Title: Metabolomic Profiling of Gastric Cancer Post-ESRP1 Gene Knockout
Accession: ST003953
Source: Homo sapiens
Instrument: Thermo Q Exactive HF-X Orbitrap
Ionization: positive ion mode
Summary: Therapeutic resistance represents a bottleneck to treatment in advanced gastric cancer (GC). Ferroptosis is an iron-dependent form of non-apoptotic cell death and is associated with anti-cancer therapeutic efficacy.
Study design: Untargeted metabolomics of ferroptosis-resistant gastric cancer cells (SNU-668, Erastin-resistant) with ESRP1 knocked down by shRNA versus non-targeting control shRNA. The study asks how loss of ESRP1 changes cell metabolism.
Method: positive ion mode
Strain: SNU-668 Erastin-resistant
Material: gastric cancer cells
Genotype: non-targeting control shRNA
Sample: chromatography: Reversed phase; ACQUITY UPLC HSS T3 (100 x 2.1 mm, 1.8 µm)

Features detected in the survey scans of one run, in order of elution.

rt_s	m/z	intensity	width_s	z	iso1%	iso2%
395	479.3105	4.4e6	10	-	-	-
395	752.5182	3.9e6	10	-	-	-
395	291.2674	3.6e6	3	-	-	-
395	382.2035	2.5e6	6	-	-	-
395	726.5020	2.1e6	4	-	-	-
395	788.6087	1.8e6	4	-	-	-
395	143.1259	1.8e6	8	-	-	-
396	282.1961	1.2e7	5	1	19	-
396	458.3827	5.0e6	4	-	-	-
396	283.3721	3.6e6	3	-	-	-
396	163.0387	3.0e6	8	-	-	-
396	427.3605	2.0e6	7	-	-	-
396	86.0968	2.0e6	10	-	-	-
396	270.2788	7.2e6	4	-	-	-
396	81.0703	6.8e6	9	-	-	-
396	379.2809	6.3e6	3	1	35	-
396	465.3535	5.3e6	5	-	-	-
396	778.5344	4.0e6	7	1	58	-
396	732.5457	3.5e6	9	-	-	-
396	362.2406	2.8e6	20	-	-	-
396	85.0782	1.7e6	16	-	-	-
396	79.0421	1.2e6	5	-	-	-
397	301.1404	9.5e6	21	-	-	-
397	473.3505	6.1e6	22	1	22	-
397	296.2577	2.6e6	6	-	-	-
397	297.2893	2.3e6	7	-	-	-
397	497.3418	1.6e6	2	-	-	-
397	452.3684	1.4e6	2	-	-	-
397	425.2137	3.2e6	5	-	-	-
397	357.2989	2.9e6	3	-	-	-
397	74.0969	2.8e6	69	-	-	-
397	283.5351	1.8e6	3	-	-	-
397	744.5519	1.4e6	3	-	-	-
397	98.9845	1.4e6	7	-	-	-
397	279.2513	1.2e6	4	-	-	-
398	768.4923	2.4e6	6	-	-	-
398	251.1609	1.9e6	2	-	-	-
398	179.1037	1.1e6	15	-	-	-
398	296.2944	1.1e7	4	1	18	-
398	228.2319	4.1e6	6	-	-	-
398	237.1455	2.9e6	20	-	-	-
398	734.5672	2.7e6	10	1	66	-
398	97.1015	2.1e6	4	-	-	-
398	136.0214	2.0e6	14	-	-	-
398	302.1437	2.0e6	11	-	-	-
399	782.5666	8.0e6	13	1	58	-
399	466.3290	6.1e6	2	-	-	-
399	383.2031	5.1e6	12	-	-	-
399	116.1460	1.5e6	4	-	-	-
399	151.0724	1.0e6	2	-	-	-
399	488.3098	2.7e6	3	-	-	-
399	487.2962	1.4e6	5	-	-	-
399	302.2446	1.4e6	14	-	-	-
399	383.2757	1.2e6	4	-	-	-
399	407.2758	1.2e6	16	-	-	-
399	122.1046	1.1e6	4	-	-	-
399	242.2473	1.1e6	4	-	-	-
399	158.1537	9.7e5	6	-	-	-
400	492.4038	3.3e6	2	-	-	-
400	344.2613	1.2e6	3	-	-	-
400	209.0806	1.3e7	3	1	15	-
400	191.0700	7.9e6	2	-	-	-
400	121.0285	7.9e6	2	-	-	-
400	167.0336	5.1e6	2	-	-	-
400	454.2914	4.3e6	2	-	-	-
400	478.3885	3.5e6	3	-	-	-
400	803.5415	3.4e6	2	1	70	-
400	190.0496	2.2e6	3	-	-	-
400	410.1647	1.2e6	4	-	-	-
400	565.5651	7.4e6	3	1	31	-
400	297.1011	3.6e6	15	-	-	-
400	84.0957	2.6e6	7	-	-	-
400	509.2779	1.9e6	8	-	-	-
400	223.1537	1.7e6	7	-	-	-
400	83.0495	1.7e6	6	-	-	-
400	784.5749	1.3e6	10	-	-	-
400	513.3621	1.3e6	3	-	-	-
400	281.1377	9.4e5	3	-	-	-
401	275.2725	1.2e7	3	1	26	-
401	282.2970	7.6e6	7	-	-	-
401	589.5652	5.6e6	3	1	40	-
401	268.2630	4.6e6	5	-	-	-
401	282.2933	4.6e6	10	-	-	-
401	332.2916	2.8e6	4	-	-	-
401	255.2506	2.6e6	12	-	-	-
401	531.3916	2.5e6	20	-	-	-
401	325.3205	2.2e6	2	-	-	-
401	101.0599	2.2e6	2	-	-	-
401	77.5764	2.2e6	3	-	-	-
401	323.2937	2.0e6	12	-	-	-
401	280.1620	1.8e6	8	-	-	-
401	404.3632	1.5e6	4	-	-	-
401	89.0713	1.4e6	8	-	-	-
401	77.5776	1.4e6	3	-	-	-
401	466.3551	1.2e6	2	-	-	-
401	265.2446	8.5e5	6	-	-	-
401	80.0835	8.0e5	3	-	-	-
401	371.3147	1.1e7	3	1	26	-
401	415.3091	5.8e6	46	-	-	-
401	409.2703	5.2e6	4	1	35	-
401	381.2967	3.2e6	3	-	-	-
401	388.3412	2.9e6	2	-	-	-
401	249.1568	1.7e6	14	-	-	-
401	477.3908	1.7e6	19	-	-	-
401	140.1149	1.4e6	10	-	-	-
401	574.4008	1.3e6	7	-	-	-
401	500.3619	1.1e6	13	-	-	-
401	820.5234	9.7e5	4	-	-	-
401	120.0809	8.8e5	5	-	-	-
402	336.3252	3.6e6	2	-	-	-
402	79.0758	1.6e6	17	-	-	-
402	149.0960	1.1e6	5	-	-	-
403	482.3591	1.8e6	5	-	-	-
403	110.0202	1.8e6	10	-	-	-
403	643.5262	1.4e6	5	-	-	-
403	508.3747	9.2e5	3	-	-	-
403	310.4063	1.1e6	3	-	-	-
403	316.2556	1.1e6	5	-	-	-
403	388.2530	1.0e6	9	-	-	-
403	88.0971	9.3e5	11	-	-	-
403	72.0813	8.3e5	6	-	-	-
403	610.1828	7.8e5	7	-	-	-
404	282.3634	2.7e6	9	-	-	-
404	161.0959	1.1e6	4	-	-	-
404	623.3150	9.0e5	2	-	-	-
404	224.2005	1.5e6	4	-	-	-
404	118.0863	1.4e6	18	-	-	-
404	251.1611	1.2e6	14	-	-	-
404	295.1871	1.2e6	8	-	-	-
405	102.1241	2.5e6	7	-	-	-
405	167.1541	1.3e6	12	-	-	-
405	135.0803	1.3e6	12	-	-	-
405	906.2564	8.6e5	6	-	-	-
405	356.2634	1.2e7	48	1	20	-
405	401.3405	6.5e6	3	1	24	-
405	281.1954	3.9e6	44	-	-	-
405	449.3225	1.2e6	5	-	-	-
405	205.0969	1.2e6	6	-	-	-
405	419.3135	1.1e6	8	-	-	-
405	298.3099	1.0e6	3	-	-	-
406	102.1090	2.7e6	14	-	-	-
406	156.0386	2.3e6	12	-	-	-
406	84.0843	1.7e6	3	-	-	-
406	502.3769	1.3e6	17	-	-	-
406	188.0704	1.3e6	13	-	-	-
406	153.1272	1.1e6	8	-	-	-
406	758.5634	1.0e6	4	-	-	-
406	171.0991	7.9e5	10	-	-	-
406	546.3520	3.3e6	5	1	38	-
406	94.0454	2.5e6	19	-	-	-
406	167.1065	1.4e6	9	-	-	-
407	154.0416	5.7e6	17	-	-	-
407	524.3699	4.6e6	6	1	27	-
407	241.1135	3.5e6	51	-	-	-
407	138.9064	1.3e6	9	-	-	-
407	465.3693	1.2e6	2	-	-	-
407	183.8964	9.6e5	4	-	-	-
407	675.4218	2.9e6	4	1	39	-
407	441.2972	1.5e6	6	-	-	-
407	562.3253	1.5e6	5	-	-	-
407	102.1332	1.2e6	2	-	-	-
407	184.9853	9.8e5	11	-	-	-
407	513.3622	8.6e5	11	-	-	-
408	691.3962	3.6e6	3	1	55	-
408	653.4396	3.0e6	3	1	56	-
408	670.4665	2.6e6	3	-	-	-
408	744.5521	2.3e6	8	1	54	-
408	225.8808	1.1e6	10	-	-	-
408	283.8390	9.4e5	10	-	-	-
408	139.9878	9.2e5	7	-	-	-
408	754.5247	1.7e6	3	-	-	-
408	301.1615	1.1e6	9	-	-	-
408	317.1928	9.4e5	7	-	-	-
408	111.0204	9.3e5	8	-	-	-
408	98.9845	8.2e5	4	-	-	-
408	488.3626	8.1e5	4	-	-	-
408	102.1241	2.4e6	7	-	-	-
408	766.5335	1.7e6	7	1	53	-
408	416.3102	1.4e6	15	-	-	-
408	148.0966	1.3e6	15	-	-	-
408	227.1749	1.2e6	12	-	-	-
408	266.8765	1.2e6	10	-	-	-
408	103.1342	9.8e5	13	-	-	-
408	89.0713	8.8e5	8	-	-	-
409	475.3244	2.2e6	9	-	-	-
409	182.9850	2.1e6	19	-	-	-
409	453.3423	2.0e6	5	-	-	-
409	198.8619	1.3e6	11	-	-	-
409	272.7942	1.2e6	12	-	-	-
409	447.2914	1.1e6	13	-	-	-
409	456.3231	1.0e6	5	-	-	-
409	383.2757	1.0e6	10	-	-	-
409	689.5588	9.0e5	5	-	-	-
409	131.0855	8.9e5	5	-	-	-
409	365.1565	8.1e5	9	-	-	-
409	369.2601	3.9e6	55	-	-	-
409	241.8546	1.6e6	11	-	-	-
409	223.8836	1.5e6	11	-	-	-
409	214.8357	1.5e6	13	-	-	-
409	104.1347	1.1e6	48	-	-	-
